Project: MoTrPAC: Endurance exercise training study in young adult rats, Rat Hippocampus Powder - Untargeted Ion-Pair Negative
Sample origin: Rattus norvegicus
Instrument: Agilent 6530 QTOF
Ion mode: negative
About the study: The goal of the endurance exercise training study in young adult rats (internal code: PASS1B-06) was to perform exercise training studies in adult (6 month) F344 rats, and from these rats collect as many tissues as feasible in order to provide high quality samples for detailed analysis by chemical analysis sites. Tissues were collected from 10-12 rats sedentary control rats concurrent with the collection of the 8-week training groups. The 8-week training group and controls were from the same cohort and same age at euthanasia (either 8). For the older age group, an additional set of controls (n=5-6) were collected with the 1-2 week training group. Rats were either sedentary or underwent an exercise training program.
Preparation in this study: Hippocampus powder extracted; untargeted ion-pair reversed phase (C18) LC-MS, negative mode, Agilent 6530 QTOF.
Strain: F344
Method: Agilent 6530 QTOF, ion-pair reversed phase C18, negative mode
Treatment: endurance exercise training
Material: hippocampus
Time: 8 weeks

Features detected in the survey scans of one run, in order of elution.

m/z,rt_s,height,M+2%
1146.950,67,3.8e3,-
1082.925,67,3.7e3,-
1141.966,67,3.5e3,-
1039.916,67,3.5e3,-
942.865,67,3.4e3,-
950.918,67,3.3e3,-
1122.429,67,3.3e3,-
1025.937,67,3.3e3,-
1048.962,67,2.9e3,-
984.936,67,2.9e3,-
731.056,67,2.9e3,-
1179.407,67,2.9e3,-
1155.439,67,2.8e3,-
1106.448,67,2.8e3,-
999.914,67,2.8e3,-
1107.950,67,2.5e3,-
881.043,67,2.4e3,-
1189.441,67,2.3e3,-
1083.429,67,2.3e3,-
536.958,67,2.3e3,-
1081.423,67,2.3e3,-
1032.430,67,2.2e3,-
1145.910,67,1.8e3,-
946.995,67,1.7e3,-
649.049,68,4.1e3,-
254.984,68,4.0e3,-
1015.953,68,4.0e3,-
1156.440,68,3.7e3,-
1074.437,68,3.5e3,-
1115.440,68,3.5e3,-
982.937,68,3.3e3,-
1146.886,68,3.2e3,-
1026.873,68,3.2e3,-
1163.431,68,3.2e3,-
1073.433,68,3.1e3,-
1098.941,68,2.9e3,-
159.001,68,2.8e3,-
1066.445,68,2.8e3,-
864.989,68,2.7e3,-
1165.436,68,2.5e3,-
